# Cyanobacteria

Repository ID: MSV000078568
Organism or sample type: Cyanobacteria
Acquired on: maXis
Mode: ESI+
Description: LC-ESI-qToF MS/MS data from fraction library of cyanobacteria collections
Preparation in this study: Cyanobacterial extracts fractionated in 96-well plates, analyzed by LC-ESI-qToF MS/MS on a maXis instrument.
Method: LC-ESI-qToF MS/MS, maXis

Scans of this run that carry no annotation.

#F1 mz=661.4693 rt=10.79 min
strong (>30%): 661.4625
medium (5-30%): 226.9499 158.9649 388.8399 349.1045 524.8259 658.3643 659.4854 265.9531 303.8521 256.2128 184.8886 299.2039 531.2461 282.0579 284.1408 313.2384 317.0719 619.8112 326.8745 236.1382 602.4780

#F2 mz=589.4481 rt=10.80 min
strong (>30%): 589.4432
medium (5-30%): 587.4700 456.8405 573.3936 587.4330
weak (<5%): 245.1158 585.8723 586.4065 491.3937 377.1553 172.1087 586.4426 144.0051 368.3230 545.2316 247.1639 478.7523 504.3025 247.1389 524.8314 252.8769 437.2354

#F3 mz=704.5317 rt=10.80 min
strong (>30%): 226.9484 430.9139 376.2308 704.5227
medium (5-30%): 362.9253 702.4617 566.8923 701.3937 377.2340 701.4349 634.8818 620.5467 701.4944 702.4216 141.0730 175.1666 358.2169 90.9885 538.2369 611.4361 363.9398 152.0495

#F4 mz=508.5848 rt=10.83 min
strong (>30%): 508.5807
medium (5-30%): 441.2917
weak (<5%): 505.3687 256.3145 506.8080 307.9069 437.2372 465.5193 374.2232 490.7361 439.1555 470.3583 371.1587 425.1675 442.3000 493.4115 506.5930 227.0790 262.2173 317.1282 435.2397 374.8857

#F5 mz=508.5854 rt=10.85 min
strong (>30%): 508.5790
medium (5-30%): 441.2945
weak (<5%): 506.3934 226.9494 439.1587 376.2309 437.2286 506.5675 459.3904 346.6972 438.2217 460.2354 323.1855 505.2748 372.1624 265.9690 299.1037 230.1122 505.7556 254.2570 505.3356 440.1654

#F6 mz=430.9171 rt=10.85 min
strong (>30%): 226.9498
medium (5-30%): 154.0480 429.3216 158.9650 429.1746 227.9448 409.7524 168.9999 141.1627 429.2830 415.2375 149.0373 229.1049 127.1450 155.0520 89.8831 268.2263 428.7658 110.0599 386.3630 293.1684 429.2110

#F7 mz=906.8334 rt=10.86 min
strong (>30%): 362.9255 631.2551 430.9104 770.8401
medium (5-30%): 904.5674 587.2700 632.2557 639.3655 535.2573 613.2402 555.2337 581.2195 158.9660 903.4861 903.7075 502.2794 821.6073 903.5762 749.3318 827.4822 535.1747 401.1564

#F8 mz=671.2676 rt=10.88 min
strong (>30%): 671.2645 621.2227 653.2537
medium (5-30%): 593.2347 595.2224 519.1945 594.2324 656.2581 654.2617 640.4407 521.1955 669.4567 655.2499 505.1883 548.1964 226.9510 622.2240 100.1141 430.9294 624.2280 667.3893 626.2946

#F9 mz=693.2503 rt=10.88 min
strong (>30%): 693.2448
medium (5-30%): 691.4654 634.2150 226.9493 445.2408 216.9266 678.2301 613.2786 614.3289 489.7675 550.2673 676.0723 192.1821 277.1760 463.3156 419.2997 639.7695 587.2755 137.1227 405.2174 438.5056 250.1738

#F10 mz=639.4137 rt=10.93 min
strong (>30%): 639.4098
medium (5-30%): 569.3046 570.3249 488.0956 317.1574 637.3006 204.0814 262.1373 606.8933 559.2868 214.1247 616.9218 418.1679 107.9670 208.1272 573.2912 120.0807 334.2894 364.1897 179.0950 221.9771 240.8997

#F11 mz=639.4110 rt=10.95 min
strong (>30%): 639.4118
medium (5-30%): 294.9366 636.4909 636.4524 107.0815 298.2132 570.3444 317.1498 431.2632 570.3111 281.2562 636.6101 271.1485 439.1810 221.9738 265.2297 321.2318 364.9386 504.3472 569.3942 129.9868 531.4020

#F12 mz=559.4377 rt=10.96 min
strong (>30%): 559.4315
medium (5-30%): 538.2692 557.2920 357.0423 521.2383 421.4212 524.3419 557.3979 497.3766 493.3840 483.4276 327.2236 123.1135 334.1688 447.1877 517.2474 293.1244 556.8364 158.9599 486.2586 147.0784 297.2276
